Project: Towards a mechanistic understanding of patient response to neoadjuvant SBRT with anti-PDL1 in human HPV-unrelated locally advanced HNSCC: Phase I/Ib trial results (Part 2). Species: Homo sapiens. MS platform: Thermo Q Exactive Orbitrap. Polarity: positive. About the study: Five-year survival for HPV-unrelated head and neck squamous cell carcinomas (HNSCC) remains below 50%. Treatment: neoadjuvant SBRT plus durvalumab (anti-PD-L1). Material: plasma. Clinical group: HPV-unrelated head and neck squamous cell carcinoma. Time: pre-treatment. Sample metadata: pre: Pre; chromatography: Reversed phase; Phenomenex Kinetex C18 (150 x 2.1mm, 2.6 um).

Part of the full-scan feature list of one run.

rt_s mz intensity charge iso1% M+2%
37 278.892 2.5e5 - - -
37 894.790 2.3e5 - - -
37 253.047 2.2e5 - - -
37 239.031 1.8e5 - - -
37 346.880 1.6e5 - - -
37 900.808 3.2e5 - - -
37 476.906 3.1e5 - - -
37 320.869 2.4e5 - - -
38 780.807 3.6e5 - - -
38 161.128 2.9e5 - - -
38 848.794 2.7e5 - - -
38 916.782 1.9e5 - - -
38 715.828 1.8e5 - - -
38 968.794 1.5e5 - - -
38 584.984 1.2e5 - - -
38 752.830 4.1e5 - - -
38 974.813 4.0e5 - - -
38 684.843 3.9e5 - - -
38 270.977 3.6e5 - - -
38 336.015 3.0e5 - - -
38 668.869 2.7e5 - - -
38 245.048 2.4e5 - - -
38 193.035 2.3e5 - - -
38 449.010 2.2e5 - - -
38 381.023 2.1e5 - - -
38 531.013 2.1e5 - - -
38 516.997 1.7e5 - - -
38 329.009 1.7e5 - - -
38 268.028 1.3e5 - - -
38 186.118 1.1e5 - - -
38 404.003 1.0e5 - - -
38 132.987 1.0e5 - - -
38 938.773 3.7e5 - - -
38 170.092 3.5e5 - - -
38 108.949 3.3e5 - - -
38 176.936 3.3e5 - - -
38 726.823 3.2e5 - - -
38 478.835 3.1e5 - - -
38 396.871 2.6e5 - - -
38 818.774 2.0e5 - - -
38 436.881 1.9e5 - - -
38 201.088 1.8e5 - - -
38 216.014 1.5e5 - - -
38 286.951 1.4e5 - - -
38 317.115 1.4e5 - - -
38 284.994 1.4e5 - - -
38 320.034 1.1e5 - - -
39 750.788 3.1e5 - - -
39 186.912 2.2e5 - - -
39 84.911 1.9e5 - - -
39 263.013 1.7e5 - - -
39 105.042 1.5e5 - - -
39 244.870 1.4e5 - - -
39 199.991 1.1e5 - - -
39 298.052 3.5e5 - - -
39 225.034 3.3e5 - - -
39 192.999 2.1e5 - - -
39 165.988 2.0e5 - - -
39 100.917 1.9e5 - - -
39 189.134 1.4e5 - - -
40 180.003 3.8e5 - - -
40 238.862 3.7e5 - - -
40 494.842 3.7e5 - - -
40 152.032 3.6e5 - - -
40 264.972 3.0e5 - - -
40 196.878 2.8e5 - - -
40 227.944 2.6e5 - - -
40 214.058 2.6e5 - - -
40 296.821 2.4e5 - - -
40 88.039 1.9e5 - - -
40 221.988 1.9e5 - - -
40 224.885 1.8e5 - - -
40 178.008 1.5e5 - - -
40 182.902 1.3e5 - - -
40 158.922 3.9e5 - - -
40 79.042 3.7e5 - - -
40 265.023 2.6e5 - - -
40 367.120 1.7e5 - - -
40 103.050 1.2e5 - - -
40 127.039 8.3e4 - - -
40 119.083 2.6e5 - - -
40 276.119 2.3e5 - - -
40 360.149 1.3e5 - - -
41 369.009 2.8e5 - - -
41 390.990 2.1e5 - - -
41 749.110 3.3e5 - - -
41 271.089 3.0e5 - - -
41 354.011 2.9e5 - - -
41 267.058 2.6e5 - - -
41 117.068 2.5e5 - - -
41 199.180 4.1e5 - - -
41 148.043 4.1e5 - - -
41 474.171 4.0e5 - - -
41 257.074 4.0e5 - - -
41 270.958 4.0e5 - - -
41 189.123 4.0e5 - - -
41 88.039 4.0e5 - - -
41 122.096 3.8e5 - - -
41 200.128 3.7e5 - - -
41 441.161 3.6e5 - - -
41 219.097 3.5e5 - - -
41 202.118 3.3e5 - - -
41 623.142 3.3e5 - - -
41 149.060 3.2e5 - - -
41 375.140 3.2e5 - - -
41 280.190 3.2e5 - - -
41 442.206 3.2e5 - - -
41 143.118 3.1e5 - - -
41 252.971 3.1e5 - - -
41 527.071 3.0e5 - - -
41 710.079 3.0e5 - - -
41 380.095 3.0e5 - - -
41 263.124 2.9e5 - - -
41 529.088 2.9e5 - - -
41 157.097 2.8e5 - - -
41 212.999 2.8e5 - - -
41 388.040 2.7e5 - - -
41 137.046 2.6e5 - - -
41 326.280 2.6e5 - - -
41 121.966 2.4e5 - - -
41 134.027 2.4e5 - - -
41 230.990 2.4e5 - - -
41 176.128 2.2e5 - - -
41 349.054 2.2e5 - - -
41 245.077 2.2e5 - - -
41 142.086 2.2e5 - - -
41 447.106 2.1e5 - - -
41 171.076 2.1e5 - - -
41 173.092 1.9e5 - - -
41 248.096 1.9e5 - - -
41 226.045 1.8e5 - - -
41 151.096 1.8e5 - - -
41 187.096 1.7e5 - - -
41 269.123 1.6e5 - - -
41 389.987 1.5e5 - - -
41 124.037 1.5e5 - - -
41 231.098 1.4e5 - - -
41 134.081 1.4e5 - - -
41 286.932 1.3e5 - - -
41 195.122 1.3e5 - - -
42 231.084 4.1e5 - - -
42 250.180 3.5e5 - - -
42 81.520 2.1e5 - - -
42 201.087 1.5e5 - - -
42 180.065 1.4e5 - - -
42 84.057 9.4e4 - - -
42 462.075 7.4e4 - - -
42 134.045 2.2e5 - - -
42 627.247 1.0e5 - - -
42 185.115 4.1e5 - - -
42 132.987 3.6e5 - - -
42 111.519 3.4e5 - - -
42 227.079 3.2e5 - - -
42 135.003 2.9e5 - - -
42 184.986 2.6e5 - - -
42 275.990 2.3e5 - - -
42 140.986 2.3e5 - - -
42 261.131 2.2e5 - - -
42 140.996 1.8e5 - - -
42 181.026 1.4e5 - - -
42 270.155 1.1e5 - - -
42 159.092 1.1e5 - - -
42 124.087 1.0e5 - - -
42 206.071 1.0e5 - - -
42 494.976 9.6e4 - - -
42 192.024 9.1e4 - - -
42 375.993 9.0e4 - - -
43 275.109 3.9e5 - - -
43 180.904 3.9e5 - - -
43 403.967 3.3e5 - - -
43 371.997 3.2e5 - - -
43 185.128 2.9e5 - - -
43 139.018 2.7e5 - - -
43 262.906 2.4e5 - - -
43 151.035 2.3e5 - - -
43 472.994 2.2e5 - - -
43 339.067 2.0e5 - - -
43 383.964 2.0e5 - - -
43 239.149 1.7e5 - - -
43 253.127 1.6e5 - - -
43 465.968 1.6e5 - - -
43 140.903 1.5e5 - - -
43 215.983 1.5e5 - - -
43 97.991 1.5e5 - - -
43 451.013 1.5e5 - - -
43 319.135 1.3e5 - - -
43 405.946 1.3e5 - - -
43 176.952 1.3e5 - - -
43 222.888 1.1e5 - - -
43 279.055 1.1e5 - - -
43 211.069 1.0e5 - - -
43 704.044 9.2e4 - - -
43 183.974 7.0e4 - - -
43 138.906 2.7e5 - - -
43 339.037 1.8e5 - - -
43 682.063 1.7e5 - - -
43 122.547 1.4e5 - - -
43 289.089 1.3e5 - - -
43 305.156 8.7e4 - - -
43 487.950 8.5e4 - - -
43 376.020 8.3e4 - - -
43 175.511 1.2e5 - - -
44 131.010 1.2e5 - - -
44 647.127 9.0e4 - - -
44 974.152 7.2e4 - - -
44 944.226 5.6e4 - - -
44 246.169 1.7e5 - - -
44 97.076 1.6e5 - - -
44 921.241 9.6e4 - - -
44 158.154 6.9e4 - - -
44 103.058 5.9e4 - - -
44 75.080 8.6e4 - - -
44 357.007 8.1e4 - - -
44 155.154 6.9e4 - - -
44 94.065 4.5e4 - - -
44 135.102 4.5e4 - - -
44 182.033 3.5e4 - - -
45 191.102 1.9e5 - - -
45 609.173 6.7e4 - - -
45 196.091 5.3e4 - - -
45 81.045 4.0e4 - - -
45 86.060 3.4e5 - - -
45 313.084 2.2e5 - - -
45 622.290 2.2e5 - - -
45 218.984 1.9e5 - - -
45 210.127 1.9e5 - - -
45 314.179 1.8e5 - - -
45 328.160 1.7e5 - - -
45 391.986 1.5e5 - - -
45 156.984 1.5e5 - - -
45 353.026 1.5e5 - - -
45 379.990 1.4e5 - - -
45 236.164 1.4e5 - - -
45 300.201 1.3e5 - - -
45 385.991 1.3e5 - - -
45 198.010 1.3e5 - - -
45 324.001 1.2e5 - - -
45 392.983 1.1e5 - - -
45 608.311 1.1e5 - - -
45 631.803 1.1e5 - - -
45 405.965 1.0e5 - - -
45 158.981 1.0e5 - - -
45 659.833 8.8e4 - - -
45 419.942 6.1e4 - - -
45 187.000 5.5e4 - - -
45 114.073 5.0e4 - - -
45 141.006 4.7e4 - - -
45 99.080 4.6e4 - - -
45 101.047 4.6e4 - - -
45 73.398 4.1e4 - - -
45 127.075 3.9e4 - - -
45 94.045 3.4e5 - - -
45 443.985 2.6e5 - - -
45 236.957 2.0e5 - - -
45 123.040 1.6e5 - - -
45 429.022 1.1e5 - - -
45 214.032 9.2e4 - - -
45 95.044 6.1e4 - - -
45 75.044 4.6e4 - - -
45 236.089 4.5e4 - - -
46 186.539 2.3e5 - - -
46 370.999 2.1e5 - - -
46 736.077 8.9e4 - - -
46 124.956 8.0e4 - - -
46 102.535 6.2e4 - - -
46 758.058 6.1e4 - - -
46 415.032 5.6e4 - - -
46 623.135 2.9e5 1 17 -
46 877.279 2.7e5 1 39 -
46 674.076 2.5e5 1 32 29
46 899.260 2.0e5 1 45 -
46 90.507 1.6e5 - - -
46 664.088 1.6e5 1 53 -
46 168.982 1.4e5 - - -
46 75.947 1.3e5 - - -
46 176.010 8.9e4 - - -
46 649.099 6.6e4 - - -
46 696.059 6.1e4 - - -
46 177.957 4.9e4 - - -
46 114.055 2.8e5 - - -
46 355.011 2.1e5 - - -
46 952.172 1.9e5 1 40 -
46 609.146 1.6e5 1 33 -
46 663.090 1.3e5 - - -
46 661.085 1.2e5 - - -
46 647.102 1.1e5 - - -
46 124.037 9.9e4 - - -
46 386.991 9.8e4 - - -
46 933.197 7.3e4 - - -
46 636.104 7.0e4 - - -
46 358.996 6.8e4 - - -
46 214.988 5.4e4 - - -
46 248.089 4.2e4 - - -
47 86.060 2.8e5 - - -
47 263.087 2.2e5 - - -
47 192.050 1.1e5 - - -
47 318.060 1.0e5 - - -
47 915.230 1.0e5 1 49 -
47 372.994 8.3e4 - - -
47 934.197 7.1e4 - - -
47 956.176 6.8e4 - - -
47 162.065 4.1e4 - - -
47 123.532 3.7e4 - - -
47 123.055 3.0e5 - - -
47 146.044 2.1e5 - - -
47 210.009 1.7e5 - - -
47 171.099 1.6e5 - - -
47 384.994 1.5e5 - - -
47 238.953 7.7e4 - - -
47 132.048 4.0e4 - - -
47 125.071 3.9e4 - - -
47 85.078 3.7e4 - - -
47 668.084 3.7e4 - - -
47 173.078 3.0e4 - - -
47 111.039 2.9e5 - - -
47 99.092 1.2e5 - - -
47 208.039 5.4e4 - - -
47 228.232 4.4e4 - - -
47 140.068 3.6e4 - - -
47 124.039 2.7e4 - - -
48 135.003 1.5e5 - - -
48 648.101 9.2e4 - - -
48 299.105 8.5e4 - - -
48 155.003 6.7e4 - - -
48 158.037 6.3e4 - - -
48 651.089 4.5e4 - - -
48 127.075 4.1e4 - - -
48 930.190 3.5e5 1 53 19
48 117.102 3.3e5 - - -
48 660.081 3.2e5 - - -
48 177.087 2.9e5 - - -
48 217.107 1.4e5 - - -
48 108.023 1.3e5 - - -
48 145.097 1.1e5 - - -
48 106.086 1.1e5 - - -
48 587.193 8.1e4 - - -
48 310.022 7.7e4 - - -
48 129.102 6.6e4 - - -
48 130.988 6.1e4 - - -
48 94.546 6.1e4 - - -
48 901.235 5.9e4 - - -
48 120.025 5.5e4 - - -
48 112.519 4.9e4 - - -
48 133.993 4.8e4 - - -
48 182.022 4.0e4 - - -
48 181.049 3.6e4 - - -
48 113.107 3.6e4 - - -
48 175.012 1.7e5 - - -
48 175.031 1.4e5 - - -
48 646.102 1.2e5 - - -
48 634.104 1.2e5 1 32 -
48 391.283 6.5e4 - - -
48 96.515 6.3e4 - - -
48 527.182 5.9e4 - - -
48 451.166 5.5e4 - - -
49 935.198 4.6e4 - - -
49 106.520 9.9e4 - - -
49 428.036 6.2e4 - - -
49 140.991 5.9e4 - - -
49 112.519 5.3e4 - - -
49 69.070 3.2e4 - - -
49 136.062 2.0e4 - - -
50 89.071 9.7e4 - - -
50 640.105 7.4e4 - - -
50 921.196 4.8e4 - - -
50 162.034 4.0e4 - - -
50 127.964 1.9e4 - - -
50 76.076 4.1e5 - - -
50 113.071 1.5e5 - - -
50 188.074 6.5e4 - - -
50 140.082 6.5e4 - - -
50 446.993 6.0e4 - - -
50 369.351 4.1e4 - - -
50 116.107 1.9e5 - - -
50 356.009 1.0e5 - - -
50 630.107 6.1e4 - - -
50 98.096 5.7e4 - - -
50 955.199 5.3e4 - - -
50 191.091 3.9e4 - - -
50 142.987 3.3e4 - - -
51 134.039 1.6e5 - - -
51 369.041 1.2e5 - - -
51 72.044 7.1e4 - - -
51 172.004 6.5e4 - - -
51 252.943 5.0e4 - - -
51 195.525 4.7e4 - - -
51 349.053 4.6e4 - - -
51 131.985 4.2e4 - - -
51 390.988 4.0e4 - - -
51 142.984 3.0e4 - - -
51 85.028 2.9e4 - - -
51 174.112 2.8e4 - - -
51 157.122 4.0e4 - - -
51 90.091 3.5e4 - - -
51 127.039 3.3e4 - - -
51 107.518 3.3e4 - - -
51 203.067 2.9e4 - - -
52 114.055 1.6e5 - - -
52 142.991 1.3e5 - - -
52 134.117 1.0e5 - - -
